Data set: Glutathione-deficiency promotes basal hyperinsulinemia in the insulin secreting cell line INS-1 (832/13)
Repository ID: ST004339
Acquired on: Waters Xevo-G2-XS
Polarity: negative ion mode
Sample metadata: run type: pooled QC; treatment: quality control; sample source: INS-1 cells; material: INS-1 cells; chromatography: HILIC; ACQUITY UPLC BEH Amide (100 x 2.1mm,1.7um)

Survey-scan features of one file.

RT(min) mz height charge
5.14 1166.029 7.6e3 -
5.14 147.067 8.2e3 -
5.15 225.025 1.6e4 -
5.15 622.028 8.2e3 -
5.15 703.029 7.4e4 1
5.15 785.032 5.1e4 -
5.15 539.021 3.8e4 -
5.15 1031.044 3.6e4 -
5.15 934.021 2.5e4 -
5.15 1098.031 2.1e4 -
5.15 1180.032 1.9e4 1
5.15 719.046 6.4e3 -
5.16 565.100 8.0e3 -
5.16 263.096 9.1e3 -
5.16 1114.055 6.4e3 -
5.17 50.017 9.2e3 -
5.17 950.043 7.9e3 -
5.17 867.038 4.6e4 -
5.18 882.054 2.3e4 1
5.18 233.084 6.2e3 -
5.18 390.033 1.1e4 -
5.18 780.017 8.8e3 -
5.18 1152.029 8.4e3 1
5.18 1070.024 6.9e3 -
5.19 797.561 8.0e4 -
5.19 1043.384 8.0e4 -
5.19 716.807 6.1e4 -
5.19 1125.400 4.0e4 -
5.19 797.695 1.9e4 -
5.19 1196.058 7.8e3 -
5.19 593.021 7.6e3 -
5.20 879.588 3.9e4 -
5.20 961.622 2.2e4 -
5.20 1043.643 8.4e3 -
5.20 622.021 7.0e3 -
5.20 194.990 6.3e3 -
5.20 792.965 1.1e4 -
5.21 1122.989 1.4e4 1
5.21 1150.022 8.3e4 -
5.21 1101.006 2.6e4 1
5.22 1183.010 2.7e4 1
5.22 1019.002 2.3e4 1
5.22 1108.015 7.7e3 -
5.23 936.999 2.0e4 1
5.23 854.995 1.6e4 1
5.23 1040.984 1.1e4 1
5.23 608.985 1.0e4 -
5.23 1026.009 6.7e3 -
5.23 772.991 1.3e4 1
5.23 1055.000 1.2e4 -
5.23 690.990 1.1e4 -
5.23 1136.991 1.1e4 -
5.23 1004.982 7.8e3 1
5.23 958.978 7.3e3 -
5.23 1020.000 6.3e3 -
5.24 223.292 1.2e4 -
5.24 565.106 1.1e4 -
5.24 293.011 8.7e3 -
5.24 944.005 7.9e3 -
5.24 1078.997 7.2e3 -
5.24 1121.996 6.4e3 -
5.24 673.002 1.5e4 -
5.24 973.003 1.1e4 -
5.24 890.993 9.9e3 -
5.24 914.983 9.7e3 -
5.24 861.999 8.5e3 -
5.24 1160.996 7.1e3 -
5.24 1037.998 6.8e3 -
5.24 1039.991 6.6e3 -
5.24 1106.973 6.3e3 -
5.25 142.020 7.8e4 -
5.25 1172.980 4.8e4 1
5.25 591.021 3.5e4 1
5.25 873.984 1.1e4 -
5.25 791.980 1.1e4 -
5.25 565.100 1.0e4 -
5.25 1024.981 9.5e3 -
5.25 1030.988 8.2e3 -
5.25 647.103 8.1e3 -
5.25 996.989 8.1e3 1
5.25 907.978 8.1e3 1
5.25 955.988 7.8e3 -
5.25 1071.988 6.8e3 -
5.25 427.017 6.7e4 1
5.25 509.020 6.1e4 1
5.25 1090.978 5.7e4 1
5.25 345.014 5.6e4 1
5.25 410.985 5.3e4 1
5.25 492.988 4.7e4 1
5.25 1008.974 4.3e4 1
5.25 1158.966 2.8e4 1
5.25 926.969 2.6e4 -
5.25 59.014 2.0e4 -
5.25 328.983 1.5e4 -
5.25 866.978 1.2e4 1
5.25 832.983 1.2e4 1
5.25 750.979 1.0e4 -
5.25 989.982 8.7e3 1
5.25 709.977 8.5e3 -
5.25 948.980 8.0e3 -
5.25 967.967 6.8e3 -
5.26 642.980 7.6e4 1
5.26 560.976 3.6e4 1
5.26 874.977 3.4e4 1
5.26 1076.964 3.1e4 1
5.26 792.973 3.1e4 1
5.26 263.013 1.8e4 -
5.26 495.002 1.3e4 -
5.26 577.006 1.3e4 -
5.26 413.001 1.2e4 -
5.26 942.975 1.1e4 -
5.26 1144.952 1.1e4 1
5.26 825.975 1.1e4 1
5.26 1001.963 6.7e3 1
5.26 710.969 2.9e4 1
5.26 994.957 2.2e4 1
5.26 141.290 2.1e4 -
5.26 263.010 1.8e4 -
5.26 860.981 1.3e4 -
5.26 784.971 1.2e4 1
5.26 291.179 1.1e4 -
5.26 1062.947 1.0e4 1
5.26 844.963 9.5e3 1
5.26 818.968 9.3e3 -
5.26 919.959 8.8e3 1
5.26 859.970 7.9e3 -
5.26 900.971 6.6e3 -
5.26 953.959 6.1e3 1
5.27 628.964 1.6e4 -
5.27 912.951 1.5e4 -
5.27 743.971 9.7e3 1
5.27 1010.981 6.3e3 -
5.27 736.961 6.3e3 -
5.27 777.963 8.1e3 -
5.27 980.942 7.9e3 1
5.28 546.960 6.2e3 -
5.28 323.013 2.2e4 -
5.28 672.992 1.8e4 1
5.28 405.016 1.5e4 -
5.28 487.018 1.2e4 -
5.28 396.970 1.1e4 -
5.28 569.024 1.0e4 -
5.28 478.972 1.0e4 -
5.28 330.998 8.6e3 -
5.28 651.026 7.1e3 -
5.29 194.986 1.2e4 -
5.29 263.013 1.4e4 -
5.29 211.076 1.3e4 -
5.29 194.989 1.3e4 -
5.29 401.097 7.3e3 1
5.30 319.094 4.8e4 -
5.30 246.981 1.3e4 -
5.30 112.984 1.0e4 -
5.30 504.013 8.5e3 -
5.30 586.015 6.1e3 -
5.30 281.106 5.2e4 1
5.30 360.126 2.3e4 1
5.30 436.022 1.7e4 -
5.30 354.020 1.6e4 -
5.30 518.026 1.0e4 -
5.30 346.110 1.0e4 -
5.30 340.004 1.0e4 -
5.30 278.124 9.6e3 -
5.30 442.129 8.4e3 -
5.30 504.008 8.3e3 -
5.31 190.014 4.2e4 -
5.31 251.097 2.7e4 -
5.31 175.998 2.0e4 -
5.31 368.092 8.9e3 -
5.31 221.031 8.1e3 -
5.31 108.010 3.0e4 -
5.33 233.084 6.6e3 -
5.36 134.046 4.1e4 -
5.37 170.041 3.5e4 1
5.37 424.121 2.0e4 1
5.37 334.048 8.1e3 -
5.37 416.051 8.1e3 -
5.37 410.102 6.1e3 1
5.37 342.117 5.2e4 1
5.37 88.039 1.6e4 1
5.37 222.076 1.6e4 -
5.37 298.128 1.5e4 1
5.38 469.165 1.3e4 1
5.38 374.092 1.0e4 1
5.38 242.037 1.0e4 -
5.38 180.065 6.2e3 -
5.39 294.064 5.5e4 1
5.39 248.970 1.0e4 -
5.39 376.068 7.4e3 1
5.39 347.073 2.1e4 -
5.39 349.071 7.4e3 1
5.40 322.068 1.8e4 -
5.40 238.094 2.5e4 -
5.40 196.993 1.4e4 -
5.40 255.232 7.0e3 -
5.41 172.956 3.6e4 -
5.41 383.149 3.2e4 1
5.41 154.946 2.2e4 -
5.41 150.041 1.9e4 -
5.41 232.925 1.1e4 -
